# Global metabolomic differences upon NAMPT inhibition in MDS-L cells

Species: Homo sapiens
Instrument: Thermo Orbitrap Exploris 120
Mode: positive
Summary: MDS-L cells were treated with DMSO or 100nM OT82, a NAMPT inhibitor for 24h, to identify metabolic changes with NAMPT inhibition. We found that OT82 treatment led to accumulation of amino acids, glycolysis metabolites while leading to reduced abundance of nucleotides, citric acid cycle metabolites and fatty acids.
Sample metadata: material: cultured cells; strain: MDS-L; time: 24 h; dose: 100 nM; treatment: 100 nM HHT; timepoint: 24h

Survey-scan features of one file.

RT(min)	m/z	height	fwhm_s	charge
0.66	458.697	4.8e5	1	-
0.66	80.948	3.4e7	2	-
0.66	82.945	1.2e7	2	-
0.66	196.865	4.5e6	2	-
0.66	198.862	4.3e6	2	-
0.66	138.907	4.1e6	2	-
0.66	96.922	4.0e6	2	-
0.66	140.904	2.6e6	2	-
0.66	200.859	1.4e6	2	-
0.66	272.795	1.3e6	2	-
0.66	330.753	1.0e6	2	-
0.66	332.751	7.5e5	2	-
0.66	386.715	7.2e5	1	-
0.66	274.792	6.8e5	1	-
0.66	392.706	5.7e5	1	-
0.66	668.523	5.7e5	1	-
0.66	142.901	5.0e5	2	-
0.66	590.609	4.9e5	2	-
0.66	544.617	4.8e5	1	-
0.67	256.821	1.1e7	2	-
0.67	222.889	9.1e6	7	-
0.67	254.824	8.5e6	2	-
0.67	184.073	7.2e6	1	1
0.67	280.847	6.6e6	4	-
0.67	314.779	6.1e6	2	-
0.67	372.738	5.4e6	2	-
0.67	258.818	5.1e6	2	-
0.67	430.697	4.4e6	2	-
0.67	374.735	4.3e6	2	-
0.67	432.694	4.2e6	2	-
0.67	282.844	4.0e6	4	-
0.67	338.806	3.8e6	3	-
0.67	312.782	3.8e6	2	-
0.67	316.777	3.8e6	2	-
0.67	340.803	3.7e6	3	-
0.67	398.762	3.3e6	3	-
0.67	224.886	3.1e6	5	-
0.67	456.720	3.1e6	2	-
0.67	490.653	2.9e6	2	-
0.67	488.656	2.6e6	2	-
0.67	396.765	2.6e6	2	-
0.67	370.741	2.6e6	2	-
0.67	454.723	2.2e6	2	-
0.67	434.691	2.1e6	2	-
0.67	514.679	2.1e6	2	-
0.67	458.717	2.0e6	2	-
0.67	548.611	1.9e6	1	-
0.67	492.650	1.9e6	2	-
0.67	428.700	1.8e6	2	-
0.67	258.865	1.8e6	7	-
0.67	376.732	1.7e6	2	-
0.67	516.676	1.6e6	2	-
0.67	550.608	1.5e6	1	-
0.67	606.570	1.5e6	2	-
0.67	546.614	1.5e6	2	-
0.67	400.759	1.4e6	3	-
0.67	572.638	1.4e6	2	-
0.67	574.635	1.4e6	2	-
0.67	388.712	1.4e6	2	-
0.67	608.567	1.3e6	1	-
0.67	238.863	1.3e6	5	-
0.67	296.821	1.3e6	3	-
0.67	318.774	1.2e6	2	-
0.67	342.800	1.2e6	3	-
0.67	260.815	1.1e6	2	-
0.67	512.682	1.1e6	2	-
0.67	632.594	1.1e6	2	-
0.67	260.862	1.1e6	7	-
0.67	390.709	1.1e6	2	-
0.67	446.671	1.0e6	2	-
0.67	486.659	1.0e6	2	-
0.67	448.668	1.0e6	2	-
0.67	604.573	9.8e5	1	-
0.67	270.798	9.7e5	2	-
0.67	472.694	9.5e5	2	-
0.67	630.596	9.5e5	2	-
0.67	506.627	9.1e5	1	-
0.67	666.526	9.1e5	1	-
0.67	664.528	8.8e5	1	-
0.67	690.552	8.6e5	2	-
0.67	356.777	8.5e5	2	-
0.67	354.780	7.8e5	3	-
0.67	414.736	7.7e5	3	-
0.67	518.673	7.6e5	2	-
0.67	780.445	7.5e5	1	-
0.67	298.818	7.5e5	4	-
0.67	688.555	7.4e5	2	-
0.67	634.591	7.4e5	2	-
0.67	782.443	7.4e5	1	-
0.67	434.738	7.3e5	2	-
0.67	576.632	7.3e5	2	-
0.67	504.630	7.3e5	2	-
0.67	570.641	7.1e5	2	-
0.67	564.585	7.0e5	1	-
0.67	436.688	6.9e5	2	-
0.67	316.824	6.9e5	2	-
0.67	610.564	6.8e5	1	-
0.67	494.647	6.8e5	2	-
0.67	450.665	6.7e5	1	-
0.67	692.549	6.7e5	2	-
0.67	412.739	6.6e5	2	-
0.67	552.605	6.5e5	1	-
0.67	318.821	6.5e5	4	-
0.67	532.650	6.3e5	2	-
0.67	460.714	6.2e5	2	-
0.67	530.653	6.2e5	2	-
0.67	784.440	6.0e5	1	-
0.67	622.544	6.0e5	1	-
0.67	284.841	5.9e5	5	-
0.67	662.531	5.7e5	1	-
0.67	724.484	5.7e5	1	-
0.67	328.756	5.5e5	2	-
0.67	562.588	5.4e5	1	-
0.67	508.624	5.4e5	2	-
0.67	240.860	5.3e5	4	-
0.67	470.697	5.3e5	2	-
0.67	722.487	5.2e5	1	-
0.67	566.582	5.1e5	1	-
0.67	104.107	6.8e7	1	1
0.67	148.060	1.5e6	1	-
0.67	203.053	1.2e6	2	-
0.67	376.780	7.3e5	3	-
0.67	192.024	5.6e5	1	-
0.67	656.620	5.1e5	3	-
0.67	214.006	5.1e5	1	-
0.67	576.679	5.0e5	7	-
0.67	436.735	5.0e5	2	-
0.67	598.661	5.0e5	3	-
0.68	116.071	4.3e6	1	-
0.68	121.072	3.0e6	1	-
0.68	74.060	1.0e6	1	-
0.69	308.091	9.0e6	1	1
0.69	330.073	4.9e6	1	1
0.69	139.054	3.9e6	2	-
0.69	352.055	3.1e6	1	-
0.69	204.123	2.4e6	1	-
0.69	118.086	1.8e6	1	-
0.69	374.037	1.8e6	1	-
0.69	102.128	1.5e6	1	-
0.69	192.159	1.3e6	1	-
0.69	458.765	8.7e5	5	-
0.69	182.081	8.6e5	1	-
0.69	202.180	8.4e5	1	-
0.69	194.118	7.7e5	1	-
0.69	493.996	7.3e5	1	-
0.69	518.721	7.1e5	6	-
0.69	480.747	6.3e5	5	-
0.69	431.996	6.0e5	1	-
0.69	472.014	5.6e5	1	-
0.69	450.032	5.5e5	1	-
0.69	170.081	5.5e5	1	-
0.69	218.139	5.2e5	1	-
0.69	516.724	5.2e5	6	-
0.69	146.118	5.1e5	1	-
0.69	79.021	1.1e8	2	1
0.69	164.930	2.8e7	6	-
0.69	142.948	1.6e7	4	-
0.69	132.102	7.1e6	1	1
0.69	180.904	3.2e6	5	-
0.69	217.105	2.1e6	1	-
0.69	400.806	1.7e6	4	-
0.69	261.131	1.6e6	2	1
0.69	86.097	1.5e6	1	-
0.69	157.035	1.1e6	1	-
0.69	402.803	9.6e5	5	-
0.69	130.050	9.3e5	1	-
0.69	101.003	9.2e5	1	-
0.69	158.922	8.8e5	4	-
0.69	166.086	8.7e5	1	-
0.69	460.762	7.7e5	6	-
0.69	482.744	6.3e5	5	-
0.69	358.821	6.2e5	4	-
0.69	173.078	5.7e5	1	-
0.70	262.907	9.8e6	3	-
0.70	284.889	3.8e6	3	-
0.70	342.848	3.6e6	4	-
0.70	382.866	2.9e6	3	-
0.70	320.866	2.7e6	4	-
0.70	404.848	2.1e6	2	-
0.70	344.845	1.3e6	4	-
0.70	130.159	1.2e6	2	-
0.70	462.807	1.1e6	3	-
0.70	278.881	1.0e6	2	-
0.70	322.863	9.8e5	4	-
0.70	240.925	8.5e5	2	-
0.70	305.157	6.1e5	2	-
0.70	80.021	5.9e5	2	-
0.70	520.765	5.8e5	3	-
0.70	422.788	5.6e5	4	-
0.70	438.780	5.4e5	6	-
0.70	436.783	5.3e5	5	-
0.70	98.984	2.5e7	4	-
0.70	502.825	8.1e5	2	-
0.80	240.925	6.3e5	2	-
0.80	308.091	2.9e6	1	1
0.80	330.073	8.9e5	1	1
0.81	157.035	5.3e5	1	-
0.82	172.956	5.5e5	10	-
0.89	308.091	1.5e6	2	1
0.96	172.977	2.9e6	10	1
